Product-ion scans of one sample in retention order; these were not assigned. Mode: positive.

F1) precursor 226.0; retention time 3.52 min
<peaks>
* 139.0 -> 100,
* 144.9 -> 41,
* 146.9 -> 40,
* 152.0 -> 40,
* 157.0 -> 74,
* 157.0 -> 46,
* 162.9 -> 50,
* 164.9 -> 40,
* 175.0 -> 45,
* 193.0 -> 41
</peaks>

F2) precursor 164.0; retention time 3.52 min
<peaks>
* 49.1 -> 56,
* 89.5 -> 47,
* 116.0 -> 43,
* 117.5 -> 52,
* 120.9 -> 100,
* 125.0 -> 48,
* 134.9 -> 46,
* 143.0 -> 45,
* 146.0 -> 44,
* 153.0 -> 48
</peaks>

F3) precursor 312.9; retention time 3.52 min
<peaks>
* 158.9 -> 50,
* 196.9 -> 48,
* 212.9 -> 55,
* 220.4 -> 54,
* 232.9 -> 50,
* 238.9 -> 57,
* 251.9 -> 49,
* 276.9 -> 100,
* 294.7 -> 49,
* 296.9 -> 48
</peaks>

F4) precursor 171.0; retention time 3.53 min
<peaks>
* 60.6 -> 36,
* 92.9 -> 30,
* 98.0 -> 34,
* 116.9 -> 100,
* 120.9 -> 33,
* 125.0 -> 28,
* 134.0 -> 35,
* 143.0 -> 28,
* 153.0 -> 48,
* 171.0 -> 32
</peaks>

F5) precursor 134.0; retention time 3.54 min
<peaks>
* 89.7 -> 35,
* 98.0 -> 30,
* 116.9 -> 42,
* 125.0 -> 100,
* 134.0 -> 93
</peaks>

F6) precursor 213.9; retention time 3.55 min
<peaks>
* 125.0 -> 57,
* 134.0 -> 100,
* 135.0 -> 37,
* 136.2 -> 29,
* 143.0 -> 54,
* 159.0 -> 30,
* 164.0 -> 29,
* 175.9 -> 32,
* 192.9 -> 37,
* 197.9 -> 35
</peaks>

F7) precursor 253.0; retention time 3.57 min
<peaks>
* 180.9 -> 30,
* 183.9 -> 21,
* 187.9 -> 26,
* 195.1 -> 19,
* 198.9 -> 82,
* 200.9 -> 27,
* 208.9 -> 27,
* 216.9 -> 57,
* 230.9 -> 24,
* 235.0 -> 100
</peaks>

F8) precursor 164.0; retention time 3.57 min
<peaks>
* 63.4 -> 51,
* 89.0 -> 58,
* 98.0 -> 60,
* 112.0 -> 60,
* 118.9 -> 46,
* 120.1 -> 44,
* 125.0 -> 58,
* 129.5 -> 47,
* 134.0 -> 100,
* 143.0 -> 53
</peaks>

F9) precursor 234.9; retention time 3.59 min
<peaks>
* 119.1 -> 32,
* 134.9 -> 41,
* 168.9 -> 35,
* 185.9 -> 32,
* 186.9 -> 45,
* 194.9 -> 32,
* 198.9 -> 71,
* 199.0 -> 35,
* 216.9 -> 32,
* 234.9 -> 100
</peaks>

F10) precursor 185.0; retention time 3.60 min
<peaks>
* 107.0 -> 30,
* 116.0 -> 32,
* 121.0 -> 100,
* 126.0 -> 25,
* 134.0 -> 49,
* 134.5 -> 27,
* 134.9 -> 37,
* 136.9 -> 27,
* 143.0 -> 30,
* 146.0 -> 27
</peaks>

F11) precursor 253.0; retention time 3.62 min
<peaks>
* 198.9 -> 48,
* 199.9 -> 35,
* 200.4 -> 23,
* 213.9 -> 42,
* 216.9 -> 100,
* 218.0 -> 27,
* 218.9 -> 23,
* 234.9 -> 99,
* 235.9 -> 26,
* 236.9 -> 23
</peaks>

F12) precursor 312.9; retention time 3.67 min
<peaks>
* 80.4 -> 44,
* 229.1 -> 46,
* 234.4 -> 45,
* 258.9 -> 68,
* 276.9 -> 69,
* 294.9 -> 100,
* 295.9 -> 70,
* 296.9 -> 56,
* 299.9 -> 48,
* 312.9 -> 48
</peaks>

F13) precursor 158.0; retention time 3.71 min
<peaks>
* 89.0 -> 52,
* 98.0 -> 56,
* 99.0 -> 47,
* 116.0 -> 56,
* 125.0 -> 85,
* 134.0 -> 100,
* 134.5 -> 48,
* 143.5 -> 45,
* 147.0 -> 60,
* 156.1 -> 45
</peaks>

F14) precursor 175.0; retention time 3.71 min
<peaks>
* 45.1 -> 25,
* 116.0 -> 32,
* 125.0 -> 31,
* 134.0 -> 30,
* 135.0 -> 29,
* 136.9 -> 25,
* 139.0 -> 100,
* 157.0 -> 64,
* 159.0 -> 42,
* 175.0 -> 45
</peaks>

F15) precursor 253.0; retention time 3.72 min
<peaks>
* 174.4 -> 22,
* 198.9 -> 100,
* 200.7 -> 22,
* 200.9 -> 20,
* 212.9 -> 19,
* 216.9 -> 56,
* 221.9 -> 19,
* 231.0 -> 20,
* 234.9 -> 61,
* 235.9 -> 21
</peaks>

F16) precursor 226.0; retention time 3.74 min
<peaks>
* 101.9 -> 45,
* 121.0 -> 42,
* 122.0 -> 47,
* 127.9 -> 58,
* 137.1 -> 46,
* 139.0 -> 100,
* 140.0 -> 44,
* 157.0 -> 92,
* 175.0 -> 85,
* 185.0 -> 80
</peaks>

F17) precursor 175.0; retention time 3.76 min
<peaks>
* 107.0 -> 24,
* 109.0 -> 26,
* 116.9 -> 32,
* 117.0 -> 29,
* 120.9 -> 32,
* 138.9 -> 55,
* 157.0 -> 100,
* 164.0 -> 25,
* 171.0 -> 28,
* 175.0 -> 88
</peaks>

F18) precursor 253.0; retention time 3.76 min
<peaks>
* 157.0 -> 24,
* 180.9 -> 25,
* 198.9 -> 44,
* 200.9 -> 31,
* 208.9 -> 22,
* 216.9 -> 40,
* 218.9 -> 25,
* 234.9 -> 100,
* 235.9 -> 20,
* 253.0 -> 28
</peaks>

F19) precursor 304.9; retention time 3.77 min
<peaks>
* 216.9 -> 59,
* 216.9 -> 50,
* 227.9 -> 49,
* 230.9 -> 47,
* 231.6 -> 46,
* 238.9 -> 55,
* 250.9 -> 49,
* 251.9 -> 50,
* 263.9 -> 100,
* 267.9 -> 54
</peaks>

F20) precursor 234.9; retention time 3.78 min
<peaks>
* 152.9 -> 54,
* 162.0 -> 58,
* 177.0 -> 57,
* 198.9 -> 82,
* 203.5 -> 79,
* 215.0 -> 55,
* 216.9 -> 63,
* 221.9 -> 67,
* 233.0 -> 62,
* 234.9 -> 100
</peaks>

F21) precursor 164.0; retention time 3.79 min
<peaks>
* 89.0 -> 37,
* 98.0 -> 26,
* 103.9 -> 34,
* 118.9 -> 32,
* 125.0 -> 100,
* 128.0 -> 33,
* 134.0 -> 63,
* 134.5 -> 41,
* 143.0 -> 35,
* 157.0 -> 27
</peaks>

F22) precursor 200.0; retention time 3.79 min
<peaks>
* 121.0 -> 56,
* 122.9 -> 66,
* 139.0 -> 100,
* 141.0 -> 86,
* 141.0 -> 44,
* 143.0 -> 40,
* 158.0 -> 47,
* 175.0 -> 71,
* 175.0 -> 63,
* 177.0 -> 37
</peaks>

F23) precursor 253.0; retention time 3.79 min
<peaks>
* 121.0 -> 16,
* 183.9 -> 27,
* 194.1 -> 16,
* 198.9 -> 100,
* 199.9 -> 19,
* 216.9 -> 31,
* 218.9 -> 17,
* 230.9 -> 17,
* 235.0 -> 71,
* 236.9 -> 25
</peaks>

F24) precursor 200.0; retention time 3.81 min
<peaks>
* 65.7 -> 51,
* 105.0 -> 53,
* 116.1 -> 50,
* 121.0 -> 54,
* 139.0 -> 64,
* 141.0 -> 90,
* 151.0 -> 56,
* 157.0 -> 82,
* 162.5 -> 56,
* 175.0 -> 100
</peaks>

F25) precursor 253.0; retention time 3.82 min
<peaks>
* 198.9 -> 100,
* 203.9 -> 25,
* 208.9 -> 31,
* 213.5 -> 25,
* 216.9 -> 59,
* 218.9 -> 22,
* 235.0 -> 91,
* 236.9 -> 29,
* 253.0 -> 29,
* 253.0 -> 23
</peaks>

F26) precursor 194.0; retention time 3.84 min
<peaks>
* 100.9 -> 60,
* 106.0 -> 46,
* 116.9 -> 100,
* 134.9 -> 62,
* 136.9 -> 36,
* 137.0 -> 52,
* 153.0 -> 48,
* 157.0 -> 48,
* 168.9 -> 37,
* 178.7 -> 42
</peaks>

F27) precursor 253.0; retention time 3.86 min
<peaks>
* 158.9 -> 25,
* 159.0 -> 26,
* 198.9 -> 80,
* 200.9 -> 36,
* 216.9 -> 46,
* 226.6 -> 25,
* 231.0 -> 26,
* 232.9 -> 33,
* 234.9 -> 100,
* 253.0 -> 41
</peaks>

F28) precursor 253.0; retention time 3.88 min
<peaks>
* 145.9 -> 24,
* 146.1 -> 24,
* 181.9 -> 25,
* 198.9 -> 76,
* 203.9 -> 23,
* 205.9 -> 23,
* 216.9 -> 39,
* 218.9 -> 27,
* 235.0 -> 100,
* 253.0 -> 40
</peaks>

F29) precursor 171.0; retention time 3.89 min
<peaks>
* 62.0 -> 36,
* 98.0 -> 34,
* 107.0 -> 34,
* 116.0 -> 35,
* 116.9 -> 29,
* 117.0 -> 33,
* 125.0 -> 29,
* 134.0 -> 100,
* 134.9 -> 46,
* 152.9 -> 50
</peaks>

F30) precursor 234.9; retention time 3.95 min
<peaks>
* 91.1 -> 29,
* 98.0 -> 32,
* 121.0 -> 34,
* 178.9 -> 38,
* 194.9 -> 31,
* 198.9 -> 72,
* 200.9 -> 28,
* 210.9 -> 28,
* 216.9 -> 100,
* 235.0 -> 72
</peaks>

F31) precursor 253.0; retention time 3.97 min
<peaks>
* 180.9 -> 27,
* 198.9 -> 28,
* 199.3 -> 14,
* 199.9 -> 14,
* 212.9 -> 13,
* 216.9 -> 36,
* 218.9 -> 24,
* 222.0 -> 15,
* 234.9 -> 100,
* 252.9 -> 17
</peaks>

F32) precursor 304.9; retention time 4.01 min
<peaks>
* 175.0 -> 52,
* 192.1 -> 50,
* 193.1 -> 50,
* 194.1 -> 48,
* 209.9 -> 46,
* 237.9 -> 100,
* 245.9 -> 51,
* 260.9 -> 50,
* 263.9 -> 72,
* 288.0 -> 47
</peaks>

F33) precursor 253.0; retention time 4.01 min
<peaks>
* 58.9 -> 36,
* 143.9 -> 31,
* 156.8 -> 40,
* 180.9 -> 38,
* 198.9 -> 47,
* 200.2 -> 34,
* 216.9 -> 100,
* 233.0 -> 36,
* 234.9 -> 60,
* 236.0 -> 51
</peaks>

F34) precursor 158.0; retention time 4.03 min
<peaks>
* 62.0 -> 43,
* 89.0 -> 45,
* 107.0 -> 100,
* 107.0 -> 42,
* 116.0 -> 64,
* 120.9 -> 45,
* 125.0 -> 50,
* 130.1 -> 51,
* 134.0 -> 94,
* 143.0 -> 43
</peaks>

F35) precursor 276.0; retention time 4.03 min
<peaks>
* 89.9 -> 39,
* 131.5 -> 37,
* 134.9 -> 32,
* 148.6 -> 34,
* 167.9 -> 34,
* 212.9 -> 61,
* 214.9 -> 53,
* 234.9 -> 100,
* 235.9 -> 53,
* 238.9 -> 31
</peaks>

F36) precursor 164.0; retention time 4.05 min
<peaks>
* 98.0 -> 42,
* 107.0 -> 43,
* 118.9 -> 40,
* 125.0 -> 89,
* 129.9 -> 60,
* 134.0 -> 100,
* 134.9 -> 56,
* 137.4 -> 53,
* 142.0 -> 47,
* 148.9 -> 32
</peaks>

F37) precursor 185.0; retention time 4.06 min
<peaks>
* 47.6 -> 20,
* 88.9 -> 25,
* 107.0 -> 55,
* 107.5 -> 21,
* 116.0 -> 39,
* 125.0 -> 61,
* 129.5 -> 24,
* 134.0 -> 100,
* 143.0 -> 21,
* 156.0 -> 24
</peaks>

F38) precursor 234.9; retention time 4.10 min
<peaks>
* 154.9 -> 49,
* 168.9 -> 65,
* 180.9 -> 54,
* 198.9 -> 100,
* 203.0 -> 46,
* 208.9 -> 76,
* 212.9 -> 54,
* 216.9 -> 52,
* 218.9 -> 51,
* 234.9 -> 90
</peaks>

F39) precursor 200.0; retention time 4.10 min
<peaks>
* 53.5 -> 29,
* 121.0 -> 45,
* 139.0 -> 54,
* 139.0 -> 57,
* 141.0 -> 100,
* 157.0 -> 28,
* 158.0 -> 40,
* 159.0 -> 67,
* 175.0 -> 85,
* 177.0 -> 31
</peaks>

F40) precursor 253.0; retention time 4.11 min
<peaks>
* 67.6 -> 24,
* 76.6 -> 24,
* 157.0 -> 24,
* 175.0 -> 39,
* 180.9 -> 28,
* 198.9 -> 100,
* 206.0 -> 23,
* 216.9 -> 46,
* 233.4 -> 29,
* 234.9 -> 63
</peaks>

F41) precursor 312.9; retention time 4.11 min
<peaks>
* 77.5 -> 44,
* 230.9 -> 37,
* 241.4 -> 41,
* 242.9 -> 40,
* 268.9 -> 33,
* 278.9 -> 32,
* 286.9 -> 67,
* 288.9 -> 37,
* 294.9 -> 100,
* 296.9 -> 31
</peaks>

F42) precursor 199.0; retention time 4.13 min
<peaks>
* 72.9 -> 35,
* 121.0 -> 59,
* 139.0 -> 66,
* 140.0 -> 30,
* 141.0 -> 69,
* 157.0 -> 100,
* 157.0 -> 29,
* 168.9 -> 36,
* 175.0 -> 58,
* 187.9 -> 30
</peaks>

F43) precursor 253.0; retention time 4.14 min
<peaks>
* 51.4 -> 26,
* 158.9 -> 30,
* 198.9 -> 77,
* 216.9 -> 51,
* 217.9 -> 32,
* 221.9 -> 25,
* 234.9 -> 100,
* 236.9 -> 36,
* 239.9 -> 25,
* 240.9 -> 25
</peaks>

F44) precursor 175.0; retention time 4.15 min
<peaks>
* 90.5 -> 35,
* 116.9 -> 51,
* 118.9 -> 75,
* 120.9 -> 40,
* 122.9 -> 55,
* 134.9 -> 43,
* 139.0 -> 100,
* 139.9 -> 35,
* 157.0 -> 94,
* 175.0 -> 70
</peaks>

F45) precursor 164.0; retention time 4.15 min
<peaks>
* 99.5 -> 35,
* 107.0 -> 45,
* 116.0 -> 48,
* 116.5 -> 43,
* 116.9 -> 41,
* 125.0 -> 48,
* 128.7 -> 43,
* 134.0 -> 100,
* 135.0 -> 45,
* 157.0 -> 43
</peaks>

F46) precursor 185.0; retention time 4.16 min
<peaks>
* 89.0 -> 27,
* 98.0 -> 43,
* 107.0 -> 26,
* 116.0 -> 25,
* 117.0 -> 25,
* 125.0 -> 100,
* 134.0 -> 62,
* 155.0 -> 26,
* 164.0 -> 25,
* 175.0 -> 39
</peaks>

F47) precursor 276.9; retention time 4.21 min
<peaks>
* 50.5 -> 43,
* 52.4 -> 52,
* 76.4 -> 43,
* 99.4 -> 44,
* 187.0 -> 49,
* 194.9 -> 46,
* 198.9 -> 100,
* 216.9 -> 95,
* 224.9 -> 45,
* 235.0 -> 96
</peaks>

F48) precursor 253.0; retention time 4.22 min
<peaks>
* 133.0 -> 27,
* 157.0 -> 34,
* 180.9 -> 60,
* 198.9 -> 88,
* 200.9 -> 35,
* 203.9 -> 27,
* 216.9 -> 57,
* 230.9 -> 27,
* 235.0 -> 100,
* 236.0 -> 38
</peaks>

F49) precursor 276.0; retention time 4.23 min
<peaks>
* 47.5 -> 42,
* 121.7 -> 39,
* 158.9 -> 49,
* 167.0 -> 43,
* 181.0 -> 45,
* 190.0 -> 52,
* 198.9 -> 100,
* 221.9 -> 39,
* 228.0 -> 42,
* 235.0 -> 73
</peaks>

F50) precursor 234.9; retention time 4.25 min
<peaks>
* 60.3 -> 42,
* 169.0 -> 49,
* 174.0 -> 39,
* 178.9 -> 40,
* 183.0 -> 46,
* 194.9 -> 49,
* 196.4 -> 43,
* 198.9 -> 91,
* 214.8 -> 44,
* 234.9 -> 100
</peaks>

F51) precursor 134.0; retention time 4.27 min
<peaks>
* 89.0 -> 73,
* 107.0 -> 67,
* 107.1 -> 51,
* 110.8 -> 72,
* 116.0 -> 67,
* 116.9 -> 57,
* 117.9 -> 100,
* 120.9 -> 46,
* 125.0 -> 97,
* 134.0 -> 51
</peaks>

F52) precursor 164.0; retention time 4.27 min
<peaks>
* 91.7 -> 48,
* 98.0 -> 61,
* 116.0 -> 75,
* 116.9 -> 76,
* 118.9 -> 59,
* 125.0 -> 47,
* 134.0 -> 100,
* 135.0 -> 51,
* 143.0 -> 59,
* 161.4 -> 55
</peaks>

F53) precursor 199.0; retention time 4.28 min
<peaks>
* 121.0 -> 68,
* 122.9 -> 59,
* 126.9 -> 36,
* 139.0 -> 80,
* 139.9 -> 36,
* 141.0 -> 63,
* 157.0 -> 100,
* 175.0 -> 91,
* 177.0 -> 67,
* 195.0 -> 58
</peaks>

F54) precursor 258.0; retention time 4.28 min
<peaks>
* 109.0 -> 57,
* 124.9 -> 52,
* 125.0 -> 64,
* 158.9 -> 53,
* 186.9 -> 61,
* 194.9 -> 56,
* 198.9 -> 100,
* 228.9 -> 58,
* 235.0 -> 84,
* 252.9 -> 75
</peaks>

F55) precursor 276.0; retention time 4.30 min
<peaks>
* 139.0 -> 23,
* 174.1 -> 25,
* 195.0 -> 23,
* 198.9 -> 100,
* 199.9 -> 26,
* 207.4 -> 24,
* 209.9 -> 23,
* 216.9 -> 61,
* 222.9 -> 24,
* 235.0 -> 70
</peaks>

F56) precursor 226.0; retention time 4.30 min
<peaks>
* 120.9 -> 74,
* 139.0 -> 79,
* 155.9 -> 40,
* 157.0 -> 36,
* 167.0 -> 36,
* 175.0 -> 42,
* 184.9 -> 39,
* 185.0 -> 100,
* 190.9 -> 52,
* 191.9 -> 48
</peaks>

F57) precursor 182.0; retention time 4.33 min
<peaks>
* 99.0 -> 51,
* 107.0 -> 100,
* 114.0 -> 58,
* 116.0 -> 61,
* 125.5 -> 54,
* 134.0 -> 96,
* 135.9 -> 53,
* 143.0 -> 59,
* 143.9 -> 60,
* 175.0 -> 50
</peaks>

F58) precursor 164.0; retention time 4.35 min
<peaks>
* 59.0 -> 58,
* 88.0 -> 61,
* 116.0 -> 93,
* 116.9 -> 47,
* 125.0 -> 58,
* 131.0 -> 48,
* 134.0 -> 68,
* 143.0 -> 48,
* 159.3 -> 54,
* 164.0 -> 100
</peaks>

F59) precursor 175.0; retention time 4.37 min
<peaks>
* 88.9 -> 64,
* 98.0 -> 56,
* 116.0 -> 66,
* 116.9 -> 69,
* 134.0 -> 55,
* 138.9 -> 85,
* 143.0 -> 57,
* 157.0 -> 100,
* 164.0 -> 58,
* 175.0 -> 81
</peaks>

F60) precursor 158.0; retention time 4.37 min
<peaks>
* 46.4 -> 65,
* 95.4 -> 61,
* 98.0 -> 62,
* 116.0 -> 56,
* 125.0 -> 100,
* 127.0 -> 64,
* 135.0 -> 62,
* 136.0 -> 55,
* 143.0 -> 64,
* 144.0 -> 62
</peaks>

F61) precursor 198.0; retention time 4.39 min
<peaks>
* 53.2 -> 22,
* 57.3 -> 23,
* 121.0 -> 32,
* 139.0 -> 53,
* 151.0 -> 21,
* 155.0 -> 22,
* 157.0 -> 59,
* 175.0 -> 100,
* 176.0 -> 23,
* 177.0 -> 50
</peaks>

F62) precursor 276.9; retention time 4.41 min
<peaks>
* 56.4 -> 23,
* 64.5 -> 24,
* 124.6 -> 23,
* 182.9 -> 24,
* 198.9 -> 23,
* 198.9 -> 100,
* 203.4 -> 27,
* 205.1 -> 23,
* 216.9 -> 72,
* 235.0 -> 78
</peaks>

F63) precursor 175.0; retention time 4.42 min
<peaks>
* 134.0 -> 36,
* 134.9 -> 52,
* 136.9 -> 31,
* 139.0 -> 100,
* 140.9 -> 40,
* 143.0 -> 38,
* 153.0 -> 42,
* 157.0 -> 71,
* 171.0 -> 39,
* 175.0 -> 34
</peaks>

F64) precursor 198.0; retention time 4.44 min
<peaks>
* 103.2 -> 23,
* 121.0 -> 100,
* 122.9 -> 56,
* 139.0 -> 48,
* 141.0 -> 46,
* 143.9 -> 20,
* 157.0 -> 26,
* 159.0 -> 32,
* 175.0 -> 64,
* 177.0 -> 54
</peaks>

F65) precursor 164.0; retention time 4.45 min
<peaks>
* 98.0 -> 33,
* 107.0 -> 31,
* 116.0 -> 38,
* 117.0 -> 32,
* 125.0 -> 40,
* 134.0 -> 100,
* 134.9 -> 33,
* 136.0 -> 39,
* 143.0 -> 44,
* 157.0 -> 31
</peaks>

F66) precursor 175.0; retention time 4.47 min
<peaks>
* 98.0 -> 35,
* 107.0 -> 41,
* 116.9 -> 47,
* 120.9 -> 37,
* 125.0 -> 41,
* 136.0 -> 34,
* 139.0 -> 61,
* 141.0 -> 45,
* 157.0 -> 35,
* 175.0 -> 100
</peaks>

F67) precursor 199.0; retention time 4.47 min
<peaks>
* 116.9 -> 29,
* 121.0 -> 58,
* 121.0 -> 22,
* 131.9 -> 25,
* 139.0 -> 100,
* 141.0 -> 29,
* 157.0 -> 89,
* 175.0 -> 43,
* 177.0 -> 29,
* 193.0 -> 24
</peaks>

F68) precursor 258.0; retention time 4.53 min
<peaks>
* 76.8 -> 51,
* 137.8 -> 49,
* 170.0 -> 57,
* 178.7 -> 51,
* 178.9 -> 50,
* 191.9 -> 60,
* 198.9 -> 100,
* 199.4 -> 58,
* 218.9 -> 54,
* 234.9 -> 93
</peaks>

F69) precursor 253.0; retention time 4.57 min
<peaks>
* 139.0 -> 24,
* 180.9 -> 24,
* 183.9 -> 25,
* 198.9 -> 100,
* 200.9 -> 28,
* 204.9 -> 28,
* 216.9 -> 61,
* 217.9 -> 25,
* 231.9 -> 29,
* 234.9 -> 62
</peaks>

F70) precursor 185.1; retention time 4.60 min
<peaks>
* 89.9 -> 54,
* 98.0 -> 100,
* 102.0 -> 45,
* 103.0 -> 60,
* 107.0 -> 44,
* 116.0 -> 51,
* 116.0 -> 47,
* 116.9 -> 65,
* 143.0 -> 54,
* 173.0 -> 49
</peaks>

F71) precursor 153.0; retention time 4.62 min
<peaks>
* 49.4 -> 39,
* 116.9 -> 42,
* 134.9 -> 100,
* 135.0 -> 31,
* 152.9 -> 47
</peaks>

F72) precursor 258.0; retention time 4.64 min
<peaks>
* 135.4 -> 43,
* 183.1 -> 40,
* 198.9 -> 72,
* 199.9 -> 56,
* 208.4 -> 49,
* 208.9 -> 43,
* 218.9 -> 44,
* 234.9 -> 90,
* 239.9 -> 49,
* 253.0 -> 100
</peaks>

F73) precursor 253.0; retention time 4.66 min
<peaks>
* 79.0 -> 33,
* 102.0 -> 38,
* 150.9 -> 32,
* 180.9 -> 33,
* 198.9 -> 53,
* 216.9 -> 100,
* 221.4 -> 38,
* 235.0 -> 81,
* 236.0 -> 37,
* 250.0 -> 45
</peaks>

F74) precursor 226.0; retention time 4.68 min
<peaks>
* 103.2 -> 49,
* 116.9 -> 54,
* 139.0 -> 100,
* 141.0 -> 38,
* 157.0 -> 33,
* 167.9 -> 38,
* 182.9 -> 53,
* 186.0 -> 39,
* 193.0 -> 38,
* 226.1 -> 38
</peaks>

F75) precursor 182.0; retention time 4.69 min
<peaks>
* 75.6 -> 54,
* 98.5 -> 91,
* 98.7 -> 46,
* 116.0 -> 86,
* 125.0 -> 80,
* 127.9 -> 46,
* 134.0 -> 100,
* 134.9 -> 45,
* 136.9 -> 44,
* 150.1 -> 49
</peaks>

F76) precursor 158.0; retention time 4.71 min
<peaks>
* 89.0 -> 38,
* 107.0 -> 37,
* 107.5 -> 57,
* 116.0 -> 100,
* 116.9 -> 46,
* 120.9 -> 44,
* 125.0 -> 51,
* 134.0 -> 40,
* 134.9 -> 74,
* 139.0 -> 39
</peaks>

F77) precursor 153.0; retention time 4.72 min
<peaks>
* 64.8 -> 38,
* 116.9 -> 54,
* 134.9 -> 97,
* 153.0 -> 100
</peaks>

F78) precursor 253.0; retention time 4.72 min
<peaks>
* 194.9 -> 27,
* 198.9 -> 100,
* 200.9 -> 24,
* 202.0 -> 29,
* 203.9 -> 24,
* 216.9 -> 31,
* 216.9 -> 61,
* 224.0 -> 26,
* 235.0 -> 61,
* 239.9 -> 23
</peaks>

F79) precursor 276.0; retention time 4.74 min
<peaks>
* 85.2 -> 35,
* 144.9 -> 33,
* 153.0 -> 32,
* 181.0 -> 32,
* 198.9 -> 40,
* 202.9 -> 35,
* 211.9 -> 34,
* 216.9 -> 52,
* 234.9 -> 100,
* 235.9 -> 35
</peaks>

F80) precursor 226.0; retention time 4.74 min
<peaks>
* 105.0 -> 31,
* 121.0 -> 59,
* 132.9 -> 34,
* 138.9 -> 32,
* 139.0 -> 100,
* 167.0 -> 49,
* 171.0 -> 34,
* 175.0 -> 36,
* 181.9 -> 36,
* 182.9 -> 59
</peaks>

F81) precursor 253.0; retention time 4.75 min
<peaks>
* 100.1 -> 22,
* 121.0 -> 42,
* 139.0 -> 29,
* 198.9 -> 58,
* 202.9 -> 22,
* 206.9 -> 24,
* 208.4 -> 22,
* 216.9 -> 43,
* 234.9 -> 100,
* 237.0 -> 41
</peaks>

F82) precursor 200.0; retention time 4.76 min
<peaks>
* 100.8 -> 28,
* 122.9 -> 81,
* 139.0 -> 36,
* 141.0 -> 67,
* 153.0 -> 35,
* 157.0 -> 94,
* 159.0 -> 40,
* 170.1 -> 27,
* 175.0 -> 78,
* 177.0 -> 100
</peaks>

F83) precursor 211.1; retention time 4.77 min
<peaks>
* 83.9 -> 32,
* 125.0 -> 30,
* 134.0 -> 100,
* 134.5 -> 29,
* 139.0 -> 28,
* 143.0 -> 33,
* 151.0 -> 32,
* 153.0 -> 28,
* 168.9 -> 29,
* 170.0 -> 31
</peaks>

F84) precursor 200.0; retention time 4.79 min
<peaks>
* 94.2 -> 44,
* 107.0 -> 44,
* 139.0 -> 63,
* 139.9 -> 59,
* 141.0 -> 50,
* 157.0 -> 70,
* 158.0 -> 57,
* 159.0 -> 76,
* 175.0 -> 100,
* 177.0 -> 79
</peaks>

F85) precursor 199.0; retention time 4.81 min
<peaks>
* 113.9 -> 45,
* 123.0 -> 63,
* 139.0 -> 73,
* 139.0 -> 37,
* 157.0 -> 80,
* 158.0 -> 60,
* 159.0 -> 88,
* 168.9 -> 51,
* 169.0 -> 37,
* 175.0 -> 100
</peaks>

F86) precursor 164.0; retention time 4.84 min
<peaks>
* 98.0 -> 59,
* 104.0 -> 45,
* 107.0 -> 48,
* 107.0 -> 100,
* 116.0 -> 58,
* 131.6 -> 48,
* 134.0 -> 57,
* 134.5 -> 46,
* 143.0 -> 55,
* 144.0 -> 45
</peaks>

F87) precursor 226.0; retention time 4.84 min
<peaks>
* 121.0 -> 100,
* 122.9 -> 49,
* 126.9 -> 48,
* 137.0 -> 61,
* 139.0 -> 48,
* 148.9 -> 52,
* 157.0 -> 61,
* 163.4 -> 49,
* 175.0 -> 47,
* 176.9 -> 57
</peaks>

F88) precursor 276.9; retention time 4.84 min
<peaks>
* 134.9 -> 47,
* 135.0 -> 46,
* 135.0 -> 54,
* 153.0 -> 71,
* 180.4 -> 57,
* 187.4 -> 47,
* 198.9 -> 93,
* 234.9 -> 100,
* 236.0 -> 47,
* 236.9 -> 46
</peaks>

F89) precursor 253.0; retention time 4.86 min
<peaks>
* 58.9 -> 35,
* 96.9 -> 31,
* 133.0 -> 31,
* 198.9 -> 60,
* 211.1 -> 33,
* 216.9 -> 96,
* 221.9 -> 37,
* 231.9 -> 31,
* 234.9 -> 100,
* 253.0 -> 34
</peaks>

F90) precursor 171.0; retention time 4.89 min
<peaks>
* 52.8 -> 45,
* 98.0 -> 100,
* 107.0 -> 64,
* 116.9 -> 61,
* 123.0 -> 60,
* 128.5 -> 31,
* 132.0 -> 47,
* 134.0 -> 61,
* 134.9 -> 74,
* 169.1 -> 51
</peaks>

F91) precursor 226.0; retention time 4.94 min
<peaks>
* 53.0 -> 39,
* 105.0 -> 61,
* 106.0 -> 43,
* 117.1 -> 50,
* 121.0 -> 47,
* 139.0 -> 100,
* 157.0 -> 43,
* 167.0 -> 50,
* 175.0 -> 45,
* 193.0 -> 41
</peaks>

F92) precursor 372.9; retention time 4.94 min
<peaks>
* 162.9 -> 38,
* 207.0 -> 39,
* 242.9 -> 51,
* 261.9 -> 45,
* 270.3 -> 42,
* 329.9 -> 51,
* 336.9 -> 41,
* 354.9 -> 100,
* 356.9 -> 39,
* 372.9 -> 40
</peaks>

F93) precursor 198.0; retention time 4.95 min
<peaks>
* 108.8 -> 38,
* 121.0 -> 47,
* 134.9 -> 79,
* 139.0 -> 37,
* 140.9 -> 73,
* 141.0 -> 52,
* 157.0 -> 76,
* 159.0 -> 100,
* 175.0 -> 66,
* 177.0 -> 60
</peaks>

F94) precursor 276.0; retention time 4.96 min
<peaks>
* 135.0 -> 39,
* 160.9 -> 24,
* 167.9 -> 30,
* 187.2 -> 27,
* 198.9 -> 50,
* 200.9 -> 28,
* 216.9 -> 34,
* 218.9 -> 41,
* 234.9 -> 100,
* 235.9 -> 24
</peaks>

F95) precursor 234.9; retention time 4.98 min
<peaks>
* 45.7 -> 45,
* 121.0 -> 44,
* 151.0 -> 45,
* 160.3 -> 48,
* 167.0 -> 44,
* 176.9 -> 43,
* 182.9 -> 52,
* 193.9 -> 45,
* 198.9 -> 43,
* 234.9 -> 100
</peaks>

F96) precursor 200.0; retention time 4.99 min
<peaks>
* 59.0 -> 41,
* 77.3 -> 42,
* 110.3 -> 40,
* 121.0 -> 62,
* 123.0 -> 52,
* 139.0 -> 72,
* 139.9 -> 71,
* 141.0 -> 49,
* 157.0 -> 100,
* 175.0 -> 59
</peaks>

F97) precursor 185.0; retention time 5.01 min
<peaks>
* 89.5 -> 30,
* 98.0 -> 27,
* 107.0 -> 32,
* 116.0 -> 62,
* 125.0 -> 100,
* 134.0 -> 29,
* 134.0 -> 29,
* 136.0 -> 27,
* 136.9 -> 28,
* 143.0 -> 28
</peaks>

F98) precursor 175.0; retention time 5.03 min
<peaks>
* 78.4 -> 39,
* 93.2 -> 42,
* 116.9 -> 40,
* 120.9 -> 39,
* 125.0 -> 39,
* 134.9 -> 41,
* 139.0 -> 66,
* 145.0 -> 46,
* 157.0 -> 71,
* 175.0 -> 100
</peaks>

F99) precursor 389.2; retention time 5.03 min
<peaks>
* 205.1 -> 37,
* 254.9 -> 47,
* 278.9 -> 51,
* 282.9 -> 47,
* 291.4 -> 43,
* 291.9 -> 47,
* 320.9 -> 40,
* 346.9 -> 45,
* 374.8 -> 36,
* 389.3 -> 100
</peaks>

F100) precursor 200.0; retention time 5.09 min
<peaks>
* 56.8 -> 34,
* 97.8 -> 34,
* 115.1 -> 30,
* 122.9 -> 79,
* 139.0 -> 73,
* 140.0 -> 33,
* 141.0 -> 52,
* 157.0 -> 38,
* 159.0 -> 100,
* 175.0 -> 52
</peaks>

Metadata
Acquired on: maXis
Study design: Fractions of extracts from 39 marine-derived actinomycete bacterial strains were analysed by LC-MS for natural product discovery. Solvent blanks are interspersed between samples. No experimental comparison is designed.
Run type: blank
Title: ICBG Stuffs Upload
Accession: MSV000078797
